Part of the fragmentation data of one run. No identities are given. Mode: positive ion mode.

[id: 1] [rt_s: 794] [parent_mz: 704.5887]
232.1188	38;
350.1932	91;
351.1310	30;
368.1745	21;
419.2741	15;
477.2336	30;
495.3161	13;
531.2789	14;
577.2540	100;
578.2418	14;
631.4001	18;
633.4183	12;
659.3696	28;
661.3486	11;
667.3224	28;
669.4352	41;
670.4061	13;
684.3371	24;
685.4639	45;
686.2612	14;
687.4595	24;
702.4307	59

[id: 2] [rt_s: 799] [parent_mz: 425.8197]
253.0963	12;
255.1240	48;
256.1091	13;
257.1085	14;
281.2051	17;
283.1305	68;
285.2159	14;
299.1006	21;
301.1119	17;
309.2072	18;
337.2509	16;
355.2338	20;
363.3297	17;
379.2916	48;
380.2812	15;
381.3315	62;
383.2555	20;
389.2933	12;
397.2800	17;
407.2667	100;
408.2377	38;
409.2942	30

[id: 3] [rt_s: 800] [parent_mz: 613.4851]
189.1204	12;
287.0727	12;
305.0493	13;
313.1548	27;
331.1368	100;
332.1690	24;
333.1900	26;
447.2112	11;
529.1376	18;
564.9166	12;
571.1093	22;
572.2013	12;
577.0568	25;
583.2942	15;
590.2002	16;
593.2167	12;
594.4741	25;
595.1070	35;
595.5896	21;
596.3895	40;
597.4168	13;
611.3068	23

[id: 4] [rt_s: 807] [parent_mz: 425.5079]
197.1249	5;
199.0788	5;
235.0975	5;
239.1346	13;
245.0869	7;
247.1903	7;
255.1842	5;
265.1667	10;
266.0959	6;
268.1578	5;
283.1559	7;
299.0834	5;
301.1441	5;
379.2721	7;
381.3336	8;
383.1692	8;
389.2599	10;
391.1882	6;
406.2018	9;
407.2895	31;
408.2642	100;
409.2333	12

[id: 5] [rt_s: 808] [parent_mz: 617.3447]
203.1395	14;
211.0735	5;
421.0482	7;
453.0478	14;
465.0851	12;
479.0745	19;
480.0312	7;
507.1001	11;
535.1656	14;
537.3568	6;
543.0919	6;
563.2021	15;
571.4070	6;
575.5367	7;
581.1541	50;
582.1586	16;
583.3705	6;
598.1837	8;
598.4586	9;
599.1481	100;
600.1487	39;
601.2164	16

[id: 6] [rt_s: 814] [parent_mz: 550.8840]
282.1766	5;
283.2974	3;
294.2447	100;
295.2547	23;
300.2365	24;
301.1141	3;
370.2649	3;
532.4849	11;
533.5098	3

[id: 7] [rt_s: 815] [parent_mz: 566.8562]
341.2924	70;
342.3130	13;
359.2559	5;
385.7669	5;
386.2993	7;
386.7555	3;
387.2263	100;
387.7343	46;
388.2161	41;
388.7133	15;
389.2332	5;
409.1992	3;
415.1769	8;
416.2265	3;
417.2203	4;
433.1497	3;
489.2158	2;
490.1901	3;
491.2139	3;
507.2179	12;
509.2341	4;
511.2417	3

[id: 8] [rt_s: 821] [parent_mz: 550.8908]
270.2017	2;
282.2892	5;
283.2782	3;
294.2683	100;
295.2569	15;
296.2787	11;
300.2771	20;
327.1825	2;
371.3349	2;
507.3960	3;
532.4235	7;
533.3977	4;
533.6505	2

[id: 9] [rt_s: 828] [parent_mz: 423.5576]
185.1660	4;
195.0814	7;
209.1112	3;
213.1461	27;
214.0817	3;
223.0760	3;
225.1431	3;
227.1079	5;
263.1135	8;
265.1230	5;
267.1463	100;
268.1225	15;
279.1945	4;
293.1838	3;
303.1926	7;
307.1554	12;
308.2426	3;
309.1709	4;
321.1737	32;
322.1697	8;
391.2250	31;
392.2073	5

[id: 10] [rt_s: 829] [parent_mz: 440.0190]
163.2098	39;
173.1190	41;
175.1187	42;
187.0758	36;
189.1398	73;
191.1615	38;
203.1772	41;
207.0746	48;
213.1426	34;
217.1920	100;
227.1228	37;
229.1337	40;
231.2242	77;
257.1873	58;
259.2778	57;
271.2258	35;
285.1927	67;
289.1922	42;
329.2003	32;
369.2459	79;
421.2841	91;
422.2621	45

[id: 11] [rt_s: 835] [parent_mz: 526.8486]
270.2653	100;
271.3167	13;
272.2369	2;
282.2747	5;
300.2662	20;
301.3770	2;
508.5305	9

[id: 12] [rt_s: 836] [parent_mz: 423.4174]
170.9601	4;
195.0779	9;
213.1586	14;
214.0206	4;
223.1416	4;
249.0712	5;
263.1350	9;
265.1688	12;
266.1373	10;
267.1311	100;
268.0918	14;
281.1315	4;
283.0692	5;
307.1771	5;
321.1554	25;
335.1802	5;
380.7747	6;
389.1328	4;
390.2520	5;
391.2579	29;
392.1814	5;
407.1748	5

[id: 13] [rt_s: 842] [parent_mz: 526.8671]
270.2942	100;
271.2858	23;
282.2386	5;
300.2697	21;
301.2723	6;
490.5294	2;
508.4851	8

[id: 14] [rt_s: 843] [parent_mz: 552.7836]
270.2638	6;
282.2720	4;
296.3282	100;
297.3281	21;
298.2517	3;
300.2490	10;
477.2748	21;
478.2943	7;
479.2702	3;
515.2085	3;
534.4898	9;
535.3314	6

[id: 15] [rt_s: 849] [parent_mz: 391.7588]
113.1354	7;
149.0216	100;
149.9891	11;
167.0040	30;
195.0105	3;
211.1158	3;
223.1063	5;
227.1136	2;
259.8752	6;
263.1393	7;
264.1032	3;
267.1755	9;
268.1823	4;
278.1981	3;
279.0781	35;
280.0851	4;
281.1671	5;
294.0451	3;
303.2278	2;
321.1727	4;
373.2363	4;
375.1756	3

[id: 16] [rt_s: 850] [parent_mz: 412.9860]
135.0583	4;
162.1039	14;
163.1485	5;
170.9416	12;
188.9550	8;
190.0399	8;
190.9919	18;
217.1039	4;
269.0998	5;
283.1500	10;
284.1333	27;
285.2255	7;
287.1683	3;
289.0851	7;
289.8470	4;
301.1057	100;
302.1069	10;
343.1457	4;
353.1878	5;
393.3598	18;
394.2772	5;
395.3488	8

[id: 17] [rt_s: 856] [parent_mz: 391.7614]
149.0152	100;
167.0287	22;
177.1420	12;
211.1126	11;
223.1220	11;
225.1607	13;
227.1869	9;
237.0522	12;
251.1304	12;
263.1321	16;
265.1899	16;
266.2080	8;
267.1422	24;
268.0905	42;
269.2262	13;
279.0598	40;
289.1416	22;
307.1786	21;
321.1786	18;
333.2722	8;
373.2054	13;
376.2476	9

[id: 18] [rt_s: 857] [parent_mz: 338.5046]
107.1394	5;
123.1594	6;
135.1737	12;
137.1335	6;
149.1613	16;
163.1735	10;
177.1288	9;
191.2231	8;
205.1776	5;
207.2156	5;
212.1627	5;
219.2188	6;
226.2247	5;
240.1923	8;
247.2622	6;
254.2789	7;
268.2554	6;
282.2832	6;
303.3109	83;
304.2956	19;
321.2884	100;
322.3205	19

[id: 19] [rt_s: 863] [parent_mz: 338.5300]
121.1446	4;
123.1520	7;
125.1533	4;
135.1102	11;
149.1029	9;
153.1180	6;
163.1521	5;
170.0801	5;
177.1304	4;
184.0717	4;
191.1581	5;
205.1616	7;
212.2376	4;
219.1436	4;
233.1421	4;
240.2283	5;
279.1785	4;
282.2662	5;
303.2993	91;
304.2822	11;
321.3174	100;
322.3334	8

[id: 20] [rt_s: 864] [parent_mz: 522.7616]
151.0776	18;
227.1664	4;
239.0493	7;
253.1470	4;
255.1312	10;
271.2238	10;
296.3027	4;
298.3666	100;
338.1779	6;
353.2730	4;
367.2639	4;
381.0788	4;
436.1469	4;
438.2411	4;
441.2426	4;
457.1198	5;
463.3102	7;
465.2684	7;
480.5171	4;
503.3286	7;
505.3512	5;
506.1823	4

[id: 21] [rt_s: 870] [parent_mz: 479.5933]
197.0536	100;
198.0516	8;
198.9955	5;
266.2403	5;
277.9174	5;
287.0251	5;
336.1759	8;
363.1474	8;
366.7414	5;
407.3983	10;
442.4330	5;
457.2777	6;
457.7070	7;
458.3470	7;
458.9531	11;
459.3723	11;
460.3708	7;
461.3061	5;
462.4591	14;
463.3386	10;
468.8345	8;
470.8063	7

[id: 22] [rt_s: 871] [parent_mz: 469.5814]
283.0921	27;
299.2227	31;
299.7331	19;
300.2559	39;
327.1427	39;
335.1163	23;
337.1118	70;
339.1401	100;
340.0674	24;
341.1562	39;
351.1859	19;
379.2152	20;
384.2049	22;
385.2151	39;
392.1692	20;
399.2580	24;
412.2414	34;
413.2935	30;
419.2227	45;
433.2529	39;
434.2834	21;
435.2820	23

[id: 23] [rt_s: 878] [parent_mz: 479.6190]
197.0950	100;
255.1703	7;
263.1888	7;
265.1895	12;
283.0984	11;
294.9593	9;
310.0267	7;
336.2614	8;
337.1948	9;
350.1782	11;
351.2946	8;
355.3015	10;
390.4280	7;
432.2208	7;
434.9212	15;
459.2180	13;
460.3380	12;
461.2851	20;
462.3677	9;
463.3358	8;
471.1631	9;
475.9596	10

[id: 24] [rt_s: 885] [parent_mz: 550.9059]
283.1737	3;
294.2810	8;
296.3564	7;
299.3065	14;
341.2947	7;
357.3276	4;
377.2513	4;
384.1914	3;
439.2441	3;
463.3381	6;
465.1997	5;
489.2396	3;
491.3171	6;
505.2845	6;
515.3374	4;
521.4266	7;
532.2246	4;
532.5139	3;
533.4243	5;
534.4882	3;
535.3439	100;
548.5638	6

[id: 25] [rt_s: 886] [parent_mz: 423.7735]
155.0832	25;
195.1230	11;
211.1193	8;
227.1492	9;
237.1056	8;
239.1605	7;
249.1023	8;
259.1009	27;
263.1564	11;
265.1602	15;
267.1160	8;
281.1922	11;
299.2095	8;
307.1219	9;
309.3237	8;
336.1951	8;
353.1179	7;
373.2716	7;
391.2805	100;
392.2469	30;
405.3300	16;
407.2497	19

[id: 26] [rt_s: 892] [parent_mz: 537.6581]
197.0380	14;
198.0439	2;
213.0791	7;
215.0768	3;
251.2406	2;
253.0446	2;
254.2221	3;
255.1400	100;
256.1293	15;
261.1274	3;
465.4593	2;
491.0937	3;
497.3600	2;
518.3287	4;
519.3414	2

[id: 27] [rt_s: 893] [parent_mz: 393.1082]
171.1511	27;
173.1140	65;
195.1290	39;
198.9862	29;
213.0570	50;
223.0718	27;
225.0345	28;
227.0768	47;
239.1562	45;
241.1754	43;
249.1395	29;
251.1089	59;
265.1534	99;
266.1166	82;
267.1653	100;
268.0986	54;
269.1662	57;
296.1404	26;
309.1516	47;
335.2622	29;
373.1883	42;
375.2543	34

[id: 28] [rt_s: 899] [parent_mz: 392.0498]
148.9597	6;
173.0711	42;
174.0978	5;
197.0910	5;
199.0632	6;
211.1386	8;
213.1233	6;
223.0925	7;
229.1626	5;
231.1881	6;
237.1055	11;
247.1315	7;
249.1841	6;
251.1403	6;
253.1728	5;
265.1533	100;
266.1299	77;
267.1303	38;
268.1288	19;
307.1234	9;
309.1844	7;
321.1874	13

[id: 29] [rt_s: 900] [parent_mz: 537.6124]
197.0106	8;
197.1739	3;
213.1174	10;
254.0966	3;
255.1172	100;
256.1308	16;
330.9445	3;
351.0175	3;
401.3928	5;
425.0713	4;
444.2796	5;
444.4711	4;
476.4021	3;
480.3660	3;
491.2437	10;
492.2920	3;
493.2325	6;
497.2454	14;
497.8353	3;
518.2611	5;
519.6802	3;
521.1459	4

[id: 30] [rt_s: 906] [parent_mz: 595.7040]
213.0740	3;
255.1323	33;
256.1204	3;
271.1351	14;
272.1158	3;
313.1865	100;
314.1801	17

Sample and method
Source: Fungi
Mass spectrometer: amaZon X
Preparation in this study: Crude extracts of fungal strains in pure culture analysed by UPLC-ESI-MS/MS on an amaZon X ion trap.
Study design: Crude extracts of many fungal strains isolated from plant root endosphere were profiled by UPLC-ESI-MS/MS for chemotaxonomy. Each run is a different strain in pure culture.
Run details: method: UPLC-ESI-MS/MS, amaZon X; material: crude extract of pure fungal culture; setting: root endosphere isolate
Dataset: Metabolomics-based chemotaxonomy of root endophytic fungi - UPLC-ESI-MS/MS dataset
